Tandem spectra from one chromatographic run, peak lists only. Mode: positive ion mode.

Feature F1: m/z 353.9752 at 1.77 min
       m/e  Abundance
  119.0840        530
  145.1013       1082
  162.9957      10000
  181.0251        662
  193.9896        599
  200.1468        628
  207.0216        540
  211.1022       1359
  222.0237       1434
  223.0347        917
  233.0843        547
  239.0096        630
  245.1878        768
  264.0532        551
  274.0615        620
  277.7358        917
  279.2020        798
  286.8882        744
  288.0850        851
  291.9538        959
  294.1791        491
  303.9128        548
  306.0518       2012
  306.8388       1045
  309.1789       1287
  316.0668       2274
  318.0460       6792
  318.8549       1091
  323.9306        513
  334.0883       3147
  334.3497        617
  335.1146       2456
  336.1006       6143
  337.0484       2429
  338.0545        686
  338.9570       1289

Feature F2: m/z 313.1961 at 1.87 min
       m/e  Abundance
  107.0778        573
  109.0355       1143
  123.0832        720
  137.9596        479
  138.1798        453
  144.0856        514
  148.0656       1002
  149.0669       3699
  150.0859        453
  151.0312        623
  158.1156        925
  166.0801      10000
  167.1324        750
  171.0530        579
  219.2093        684
  220.9900        445
  235.9280        808
  248.8966        693
  249.1611        541
  251.0216        720
  254.9592        405
  257.2376       2859
  266.1985        343
  267.1469        610
  270.7745        484
  276.1082        745
  277.2368        446
  279.2490        749
  287.0532        699
  292.0255        526
  294.0283       1736
  295.2404       2140
  295.7722        648
  296.1121        796
  303.2726        370
  310.7406        354

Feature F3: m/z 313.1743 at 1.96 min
       m/e  Abundance
  109.0739       1765
  111.1158       3228
  115.0845       1091
  121.1150        706
  123.1154        681
  125.0217       1249
  130.9593       1157
  137.1470        906
  149.1211       6709
  162.0218        758
  166.1470      10000
  167.1382       4282
  170.9681       1109
  177.2054       2318
  218.0219       1361
  225.8980       1683
  236.0226       1320
  252.9906        881
  253.2756       2272
  257.1813       2954
  258.3031       1846
  263.1626       2249
  263.9283       2008
  266.0532       1273
  270.9904       1120
  278.0153       1602
  279.1156       1054
  280.1377       2367
  282.0339       2482
  283.7717       1677
  284.8536       1312
  288.1489       1476
  288.7742       4863
  294.1218       3940
  295.0963       2078
  295.9684       2493

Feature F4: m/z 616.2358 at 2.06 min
       m/e  Abundance
  359.9921       2903
  362.0219       2356
  372.9629       2249
  407.9985       4089
  408.9270       9976
  409.8504       3892
  419.0130       2803
  423.9540      10000
  424.8691       4927
  435.9475       5137
  436.9868       2285
  438.0524       2341
  441.9260       4321
  453.1105       2225
  454.9792       9277
  521.3030       1893
  525.5237       1830
  546.4125       2345
  549.5858       1733
  550.7266       2206
  555.0277       3486
  555.7404       1749
  561.9282       1709
  570.8839       2445
  580.8401       2986
  582.7893       1836
  583.1588       1893
  589.5223       2416
  591.7721       3010
  596.2725       3091
  597.1709       2252
  597.9951       3589
  598.8654       2231
  599.6865       2681
  599.9222       2688
  605.8754       2236

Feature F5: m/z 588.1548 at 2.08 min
       m/e  Abundance
  275.9098       1465
  327.9872        503
  351.9500        529
  353.9132        957
  361.9250       1149
  362.8911        634
  364.1225        630
  377.9201        905
  382.0472        757
  390.9310        734
  395.8318        643
  405.8601        740
  406.9099       1587
  407.9747      10000
  408.9542       9761
  409.9694       3289
  415.9578       1296
  424.9002        529
  425.9924       5142
  427.0435       1157
  428.0338        620
  452.4398        561
  491.9752        740
  525.8842        554
  529.9051        506
  540.5866        540
  541.8108        552
  542.3251        532
  556.8756        512
  568.8481        861
  569.8607       1339
  570.0551        727
  570.9605       1302
  572.0663        501
  572.5162        920
  578.9395        651

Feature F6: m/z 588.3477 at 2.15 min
       m/e  Abundance
  273.8044        837
  302.9280       1191
  335.0502        756
  361.9842       1160
  362.9358        876
  382.0228        975
  391.8189        850
  395.9091        721
  406.0232       1035
  406.9327       1404
  407.9364      10000
  408.9750       9961
  409.9984       4758
  411.0545        976
  415.8951       2155
  425.9415       6055
  426.9172       1571
  430.0419        898
  431.0094       1095
  451.9512        720
  471.8432        917
  516.1160       1129
  534.3055        674
  540.8912        742
  542.0219        984
  543.7325        886
  554.9374       1715
  556.8843       1181
  568.8559       1565
  569.2020        934
  569.7911       1313
  570.0524       1143
  570.9890       1212
  571.9391       1392
  572.2335        917
  579.5842       1265

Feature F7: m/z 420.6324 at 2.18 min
       m/e  Abundance
  149.0620        457
  180.0438        610
  193.0405       1321
  195.0338      10000
  196.0390       2101
  210.0097        470
  211.0587       5781
  211.9722        788
  219.8656        466
  225.0038        490
  239.9064        421
  242.8678        639
  274.2769       1003
  290.0530        451
  331.9905        482
  346.0487        402
  346.9872        441
  349.9084       1114
  356.9475       1719
  367.9406        715
  373.0688        431
  374.9795       5659
  375.9763       2206
  376.9839       4158
  377.9703        616
  381.8534        399
  382.9182        878
  383.9831        475
  385.0279        870
  386.1018       1084
  397.7751        550
  400.9987       7217
  401.9604       1729
  402.9586       3525
  403.9612        938
  418.9920        812

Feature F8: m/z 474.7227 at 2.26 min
       m/e  Abundance
  281.0742        276
  306.9728        298
  323.9742        275
  325.9784        332
  340.0259        385
  341.9863        232
  344.1363        259
  368.0208       4368
  369.0193       1630
  369.9964        328
  370.9485        267
  386.0250       2433
  386.9812       1056
  388.0705        301
  389.0266       1277
  390.9330        396
  393.9680        560
  411.0315        492
  411.9854       8921
  412.9738       4553
  413.9742        871
  414.9819       2449
  415.9801        666
  429.0800        362
  429.9982       4192
  430.9989       2145
  432.0321        630
  432.9689       1925
  433.9659        428
  437.9832        473
  439.0056        930
  439.9559        256
  455.0080       1102
  455.9807       7397
  456.9621      10000
  457.9779       2061

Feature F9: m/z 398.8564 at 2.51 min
       m/e  Abundance
  186.9904        102
  207.0217        154
  237.9406        205
  252.9820        107
  255.9201        347
  256.7406        113
  259.8794        122
  281.9397        193
  295.9651       1398
  299.2061        165
  310.0213        998
  311.0988        125
  313.9753        265
  321.9565        229
  323.0207        195
  335.9947        254
  337.0233        274
  339.0612        114
  340.0106        119
  352.0846        132
  352.9853        598
  354.0233       4834
  355.0421       6738
  356.0319       1541
  357.0135        400
  361.7677        154
  370.0709        130
  378.9954        992
  379.9941       3306
  380.9955      10000
  381.9956       2168

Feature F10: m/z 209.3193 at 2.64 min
       m/e  Abundance
  189.0535       2510
  189.9597       3489
  191.0469      10000
  191.8976       6733
  193.9907       8335
  201.0474        774

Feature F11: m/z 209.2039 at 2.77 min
       m/e  Abundance
  139.1780       3918
  151.1157       1283
  152.9888       1229
  189.9907       1923
  191.0684      10000
  193.9975       3137

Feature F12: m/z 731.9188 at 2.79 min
       m/e  Abundance
  462.9752       1462
  469.9746       1653
  470.8912       1057
  486.9673       2314
  487.9154       4463
  488.9404       4097
  503.9858       3816
  504.9540       4951
  505.9130       7690
  506.8947       7681
  507.6857       1130
  583.7477        824
  640.8530       1036
  676.4594       1060
  676.8822       1174
  693.9043       2258
  694.4807       7085
  694.8091      10000
  695.1749       7480
  695.5809       8335
  695.8482       1887
  696.1307        880
  696.5189        947
  710.2513       1650
  710.5208        948
  710.7546        978
  711.1190       2145
  711.5618       5532
  711.9006       4009
  712.5825       7017
  712.8905       4011
  713.1276       2659
  713.4300       6909
  713.6942       8257
  714.0522       1047
  714.7527       1342

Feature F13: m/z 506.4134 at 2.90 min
       m/e  Abundance
  261.0585        473
  294.8903        440
  364.9707        729
  396.0013        387
  404.0128        555
  417.0815        537
  442.1326       1393
  444.0574       2201
  444.9093        459
  445.1452        820
  445.5276        386
  446.0266        471
  446.9850        598
  449.1579        470
  450.9616        398
  452.9973        715
  460.0672        849
  460.9665       1823
  461.9428       4285
  463.0029       3159
  463.9013        698
  464.0988        536
  468.9450        958
  469.9778       1066
  470.9447        760
  472.0868        477
  472.9834        706
  473.9800        655
  476.8893        729
  478.0157        464
  486.9728      10000
  487.9807       6719
  489.0731       6084
  489.9581       3398
  497.7536        396
  498.1198        648

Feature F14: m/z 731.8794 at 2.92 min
       m/e  Abundance
  340.9870       1580
  479.1783       2505
  485.9081       2979
  501.9440       2219
  503.0843       2673
  504.0334      10000
  505.0161       2454
  505.9601       6841
  517.9894       3740
  519.9648       2566
  521.2300       2361
  557.4285       2399
  570.7808       1515
  570.9873       1943
  583.9493       2068
  584.7745       1996
  595.8162       1627
  625.0533       1641
  629.6784       1731
  632.8552       1799
  633.3936       2561
  635.2758       1543
  666.9258       2430
  669.8788       2343
  670.8894       1653
  673.0333       1798
  690.1482       2157
  693.8326       1995
  694.8516       2019
  696.8785       1691
  699.8203       3057
  709.1156       1627
  713.8325       6191
  714.8236       2947
  715.0085       2900
  718.9281       2023

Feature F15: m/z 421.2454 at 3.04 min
       m/e  Abundance
  153.0703        169
  165.0733        152
  167.0945        196
  177.0372        205
  180.0407        426
  193.0572       1133
  194.0888        146
  195.0524      10000
  196.0640        963
  209.0256        392
  210.0567        131
  211.0211       4241
  212.0145        435
  219.1013        410
  225.1378        154
  237.0273        178
  249.0445        147
  275.0963        146
  331.0144        181
  339.1040        157
  357.0449        324
  358.1220        111
  359.0803        111
  360.9913        162
  367.0606        278
  370.4280        147
  374.9699        233
  375.9255        113
  385.0723       1434
  386.0216        207
  387.0162        137
  394.9936        168
  402.0500        268
  403.0030       3970
  404.0088        889
  405.0240        117

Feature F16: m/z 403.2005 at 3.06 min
       m/e  Abundance
  180.1014        130
  191.0175        160
  193.0681        272
  194.0247        118
  195.0499      10000
  196.0624        905
  209.0410       2834
  211.1298        235
  222.9744        160
  275.8776        170
  280.0127        141
  301.0312        143
  309.2100        141
  316.9368        181
  324.9905        112
  329.0246        345
  331.0458        117
  341.0112        201
  342.9792        480
  343.9761        168
  345.0491        118
  353.0771        130
  357.0793        684
  358.0054        290
  358.9732        259
  360.0368        153
  361.0056        362
  361.8344        126
  367.0686        426
  368.1172        117
  371.0888        230
  375.8174        184
  384.0490        343
  385.0303       3555
  386.0109       1373
  386.9941        760

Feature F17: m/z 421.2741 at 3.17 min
       m/e  Abundance
  153.0159        148
  165.1047        153
  167.0466        139
  177.1122        157
  180.0755        634
  193.0542       1115
  194.0331        191
  195.0492      10000
  196.0905        884
  209.0057        668
  211.0285       5132
  212.0484        539
  212.9790        125
  219.0436        245
  236.9814        172
  238.1054        115
  274.7291        215
  331.0967        203
  342.9958        141
  343.9929        111
  357.0155        370
  359.0498        249
  367.0597        281
  375.0705        255
  380.0025        189
  385.0226       1483
  386.0943        370
  400.8842        111
  401.0686        203
  402.0456        382
  403.0364       5610
  404.0540       1104

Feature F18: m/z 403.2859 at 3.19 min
       m/e  Abundance
  163.0411        109
  180.0338        224
  191.1095        180
  195.0101      10000
  195.9409        817
  196.1236        142
  204.9592        104
  209.0193       2834
  209.9792        280
  211.0169        111
  298.0531        147
  330.9488        191
  336.9754        126
  339.0510        109
  343.0056        281
  357.0485        459
  358.0205        211
  359.0680        152
  360.2195        131
  361.0288        180
  366.9623        186
  369.1022        102
  374.0560        223
  375.0061        469
  377.9595        137
  384.0765        800
  385.0311       2294
  386.0294       1152
  386.9988        364

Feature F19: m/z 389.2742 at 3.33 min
       m/e  Abundance
  138.8965        147
  176.9829        207
  179.9846        326
  180.9928        174
  193.0375        349
  194.0394        941
  195.0313      10000
  196.0173       1270
  209.0151        549
  298.9879        135
  301.0209        206
  314.9852        134
  317.0118        183
  319.0675        478
  324.9094        167
  329.0189       1591
  330.0449        350
  342.9831        966
  344.0166        296
  345.0651       1183
  346.0899        392
  347.0480       5532
  348.0225        983
  352.0002        151
  353.0170        532
  354.1129        323
  355.1564        150
  356.0691        208
  357.0231        223
  358.0761        213
  361.0414        192
  370.0710        866
  371.0075       8535
  372.0531       2037
  372.9762        305
  376.0235        172

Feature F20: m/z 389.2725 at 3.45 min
       m/e  Abundance
  139.0512        161
  180.0244        263
  181.0283        238
  193.0052        251
  194.0530       1436
  195.0290      10000
  196.0265       1305
  197.0610        226
  209.0096        576
  297.0500        220
  311.0249        177
  314.1079        144
  317.1264        283
  319.0210        812
  325.0093        190
  326.9507        158
  329.0157       2125
  330.0057        448
  331.0945        182
  338.9703        191
  343.0001        540
  344.0839        246
  345.0915       1159
  346.1362        305
  346.9997       5513
  348.0276        963
  353.0609        651
  356.9782        173
  360.0168        264
  361.0330        275
  368.4281        186
  369.2589        204
  370.1266        346
  371.0362       8467
  372.0172       1953
  373.0632        573

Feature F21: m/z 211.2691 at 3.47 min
       m/e  Abundance
  129.0220        663
  136.0838       1639
  149.0218       1591
  154.1466       1516
  164.9907       1538
  167.0843       2603
  183.0644       4006
  193.0231      10000
  194.0845        886

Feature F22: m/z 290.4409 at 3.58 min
       m/e  Abundance
  107.1420        659
  113.1112       3354
  127.0428        319
  146.0841        358
  153.0377       2751
  159.1060        484
  161.0758        454
  163.0795       1427
  165.0715        728
  174.0760       7563
  175.0622        735
  177.0607       1082
  183.0984       3359
  186.0495       1748
  187.0843        546
  195.0455        941
  207.9804        305
  214.0000        346
  215.0309       1002
  216.0970        298
  225.0371       1176
  226.0235        352
  228.1675        314
  231.0220        394
  240.9759        291
  243.0522       6133
  244.0426       1742
  245.0698       2405
  253.0652       1331
  254.0523        445
  258.1783        334
  260.0750       3210
  261.0480       1819
  271.0732      10000
  272.0907       1930
  273.1586        836

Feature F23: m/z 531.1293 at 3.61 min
       m/e  Abundance
  195.0482       1219
  211.1407        942
  301.0030       3408
  302.1053        869
  319.0101       6040
  320.0333       1150
  324.0280        762
  336.0140        862
  337.0696       3071
  338.0101       1143
  344.9857        797
  367.9895       1158
  431.0869       1075
  454.9686        763
  469.0272        903
  470.1016       1083
  471.9899       1606
  477.0834       3477
  478.9423        861
  485.9630       2610
  486.9619       3828
  487.9575       2678
  489.0141       1420
  494.9408       1650
  495.9544       2156
  497.0597       1548
  499.0558        930
  500.1178        751
  502.9508        947
  505.0203       2111
  508.4662        815
  512.0502       6167
  513.0361       9570
  513.5913        792
  514.0076      10000
  514.9904       3765

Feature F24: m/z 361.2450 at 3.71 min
       m/e  Abundance
  134.0987        553
  152.0971       1581
  153.1041        213
  192.0344       1035
  193.0384        456
  208.0071        724
  209.0624        124
  210.0473      10000
  211.0267        722
  222.0502       1519
  222.9912        216
  343.0635       1638
  344.0692        341

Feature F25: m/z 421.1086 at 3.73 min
       m/e  Abundance
  149.0510        127
  153.0997        166
  177.0903        342
  180.0424        378
  193.0265       1317
  195.0424       7622
  196.0240        796
  197.1467        115
  209.0153        372
  209.9681        131
  211.0393       4697
  212.0285        550
  218.9969        132
  225.1155        193
  235.0784        143
  237.0702        337
  294.0151        153
  331.0543        163
  342.0667        126
  343.0286        117
  344.0185        133
  357.0164        267
  359.0889        463
  361.0161        123
  361.9479        110
  367.0570        167
  371.0430        115
  374.9600        117
  375.9388        121
  385.0312       1660
  386.0047        289
  387.0016        147
  401.0614        483
  402.0584        405
  403.0346      10000
  404.0478       1757

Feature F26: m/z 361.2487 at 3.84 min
       m/e  Abundance
  134.1102        579
  152.0638       1261
  153.0805        188
  192.0566        997
  193.8076        273
  202.0721        524
  208.0198       1024
  210.0172       8369
  210.9774        183
  211.1661        300
  213.2717        190
  216.9280        182
  222.0452       2091
  223.0503        369
  228.1493        187
  231.1482        217
  262.0263        216
  286.7405        236
  287.9592        228
  288.8654        297
  298.1107        257
  304.0454        254
  313.1288        266
  314.0992        552
  315.0604        404
  316.0925        329
  317.3348        244
  318.0998        682
  318.9570        213
  332.0019        578
  334.0783        326
  337.2260        195
  342.0003      10000
  343.0452       3364
  344.0270       1818
  345.1994        322

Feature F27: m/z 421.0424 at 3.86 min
       m/e  Abundance
  164.9775        208
  167.0719        126
  177.0356        126
  180.0053        313
  193.0363        874
  194.0371        156
  195.0717       7466
  196.0775        544
  209.0259        484
  211.0422       4258
  211.9680        213
  219.0939        219
  224.9902        213
  235.0164        111
  237.0241        322
  339.0653        127
  341.1250        122
  343.0560        117
  345.0552        121
  357.0438        364
  357.9784        107
  358.9937        382
  364.0986        133
  366.9804        278
  372.0130        103
  375.0273        243
  384.0342        119
  385.0418       1293
  386.0479        357
  387.0129        262
  401.0577       1080
  402.0768        335
  403.0414      10000
  404.0020       1909
  404.9253        145

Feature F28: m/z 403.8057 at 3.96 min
       m/e  Abundance
  149.0793        128
  167.0431        102
  180.0675        181
  193.0656       1366
  195.0559      10000
  196.0554        825
  197.0404        112
  208.0546        137
  209.0291       2896
  210.0359        253
  211.0064       8628
  315.0345        102
  317.0210        211
  325.0571        192
  333.0063        140
  343.0085        461
  352.9859        119
  354.9963        111
  357.0447        212
  359.0494        206
  360.0306        151
  361.0818        259
  366.9554        301
  368.1111        137
  372.0361        128
  384.0758        274
  385.0378       1772
  386.0322        508
  387.0031        750

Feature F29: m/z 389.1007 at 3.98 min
       m/e  Abundance
  167.0149        174
  179.9953        204
  181.0839        218
  193.0100        442
  194.0735       1307
  195.0346       8384
  196.0248        895
  208.9931        371
  247.0237        214
  317.0960        517
  318.0424        230
  319.0081        502
  325.1281        450
  326.0870        285
  327.0908       1304
  328.0793        501
  329.0714       2275
  330.0386        630
  331.0224       1164
  333.0733        216
  340.0743        177
  341.0846        505
  343.0668       1962
  344.0650        400
  345.0555       2312
  346.0707        716
  347.0141       5063
  348.0749       1054
  353.0152       1718
  357.0594        287
  359.0304        325
  361.0889        375
  369.0845       5635
  370.0758       1847
  371.0152      10000
  372.0797       2494

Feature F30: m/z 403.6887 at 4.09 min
       m/e  Abundance
  167.0576        140
  179.9742        158
  193.0496       1015
  195.0614      10000
  196.0821       1017
  208.0520        108
  209.0408       3879
  209.9252        424
  211.0235       6143
  343.1519        210
  345.0696        168
  356.9968        316
  359.0555        119
  360.0498        211
  361.0611        294
  362.0299        122
  363.0207        105
  366.9508        163
  373.0289        103
  375.0428        138
  384.0302        310
  385.0307       2505
  386.0865        775
  387.0148       1025

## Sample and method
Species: Fungi
Acquired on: amaZon X
Preparation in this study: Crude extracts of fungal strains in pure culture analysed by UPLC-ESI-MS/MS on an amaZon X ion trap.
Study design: Crude extracts of many fungal strains isolated from plant root endosphere were profiled by UPLC-ESI-MS/MS for chemotaxonomy. Each run is a different strain in pure culture.
This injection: method: UPLC-ESI-MS/MS, amaZon X; setting: root endosphere isolate; material: crude extract of pure fungal culture
Dataset: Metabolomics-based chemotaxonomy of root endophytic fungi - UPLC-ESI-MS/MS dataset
